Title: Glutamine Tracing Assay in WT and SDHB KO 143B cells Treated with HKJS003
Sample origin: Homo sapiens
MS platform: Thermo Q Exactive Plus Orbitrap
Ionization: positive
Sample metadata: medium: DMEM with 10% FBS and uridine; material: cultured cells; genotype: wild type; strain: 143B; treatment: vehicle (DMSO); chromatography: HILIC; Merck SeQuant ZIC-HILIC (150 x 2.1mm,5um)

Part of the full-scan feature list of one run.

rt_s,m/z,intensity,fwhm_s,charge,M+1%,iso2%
675,483.992,1.5e5,16,-,-,-
675,196.118,4.5e4,90,-,-,-
675,436.343,4.1e4,74,-,-,-
675,188.176,4.0e4,38,-,-,-
675,391.284,3.9e4,57,-,-,-
675,526.432,3.7e4,46,-,-,-
675,606.085,3.4e4,12,-,-,-
675,429.279,3.0e4,13,-,-,-
675,186.124,2.9e4,14,-,-,-
675,570.458,2.8e4,10,-,-,-
677,406.949,4.4e4,22,-,-,-
677,178.036,3.9e4,29,-,-,-
677,196.170,3.3e4,30,-,-,-
678,130.154,9.2e4,26,-,-,-
678,197.117,3.6e4,28,-,-,-
678,74.077,2.9e4,12,-,-,-
680,335.090,4.5e4,81,-,-,-
680,159.100,4.0e4,90,-,-,-
680,95.050,3.3e4,9,-,-,-
681,215.158,4.5e4,28,-,-,-
681,118.091,4.2e4,14,-,-,-
681,178.087,3.7e4,17,-,-,-
681,165.103,3.4e4,10,-,-,-
681,185.984,3.2e4,28,-,-,-
681,216.123,2.9e4,14,-,-,-
682,180.067,3.6e4,14,-,-,-
682,612.183,3.5e4,17,-,-,-
684,177.087,8.6e4,19,-,-,-
684,117.111,4.5e4,43,-,-,-
684,155.080,4.2e4,12,-,-,-
684,117.139,3.9e4,20,-,-,-
685,340.285,3.0e5,12,-,-,-
685,198.149,2.7e4,7,-,-,-
687,297.243,6.1e4,25,-,-,-
687,346.077,5.7e4,55,-,-,-
687,74.103,5.2e4,19,-,-,-
687,376.043,4.1e4,29,-,-,-
687,70.049,3.9e4,45,-,-,-
687,165.139,3.8e4,29,-,-,-
688,340.063,1.2e5,64,-,-,-
688,134.094,4.1e4,13,-,-,-
688,158.922,3.3e4,32,-,-,-
690,394.017,1.2e5,33,-,-,-
690,362.045,3.9e4,20,-,-,-
690,205.004,3.9e4,14,-,-,-
690,186.197,3.7e4,59,-,-,-
690,84.056,3.2e4,26,-,-,-
691,150.078,4.3e4,42,-,-,-
691,118.083,4.3e4,43,-,-,-
693,379.048,6.1e4,30,-,-,-
693,200.128,4.5e4,29,-,-,-
693,196.133,4.1e4,10,-,-,-
694,142.142,4.1e4,48,-,-,-
694,178.036,4.0e4,58,-,-,-
694,137.096,3.7e4,28,-,-,-
694,240.143,3.1e4,16,-,-,-
696,424.102,7.3e4,12,-,-,-
696,410.021,7.1e4,43,-,-,-
696,255.232,3.4e4,29,-,-,-
696,178.086,3.3e4,7,-,-,-
696,380.045,3.0e4,12,-,-,-
697,300.892,4.7e4,54,-,-,-
697,126.055,3.7e4,59,-,-,-
697,137.059,3.5e4,12,-,-,-
697,186.185,2.9e4,16,-,-,-
698,373.032,9.6e4,45,-,-,-
698,399.034,7.4e4,32,-,-,-
698,189.135,7.2e4,14,-,-,-
698,311.295,2.9e4,39,-,-,-
700,377.052,2.7e5,54,-,-,-
700,378.049,1.9e5,48,-,-,-
700,119.086,7.2e4,91,-,-,-
700,123.092,3.4e4,35,-,-,-
700,283.227,2.6e4,12,-,-,-
701,185.129,1.9e5,25,-,-,-
701,130.154,1.0e5,20,-,-,-
701,118.082,5.5e4,198,-,-,-
701,153.033,4.6e4,48,-,-,-
701,185.984,3.6e4,16,-,-,-
701,157.086,3.4e4,20,-,-,-
701,197.117,3.1e4,20,-,-,-
701,132.056,2.9e4,10,-,-,-
703,374.031,7.5e4,39,-,-,-
703,183.111,5.9e4,14,-,-,-
703,400.031,5.7e4,36,-,-,-
703,375.046,4.9e4,41,-,-,-
703,144.066,3.7e4,10,-,-,-
704,190.050,5.7e4,224,-,-,-
704,279.102,3.7e4,9,-,-,-
706,404.008,1.3e5,42,-,-,-
706,130.154,9.2e4,23,-,-,-
706,409.024,8.9e4,38,-,-,-
706,108.058,6.3e4,54,-,-,-
706,180.904,5.1e4,49,-,-,-
706,142.098,3.6e4,52,-,-,-
706,232.170,3.3e4,48,-,-,-
707,91.055,8.0e4,41,-,-,-
707,118.091,4.1e4,25,-,-,-
707,141.066,3.5e4,29,-,-,-
707,198.149,2.9e4,19,-,-,-
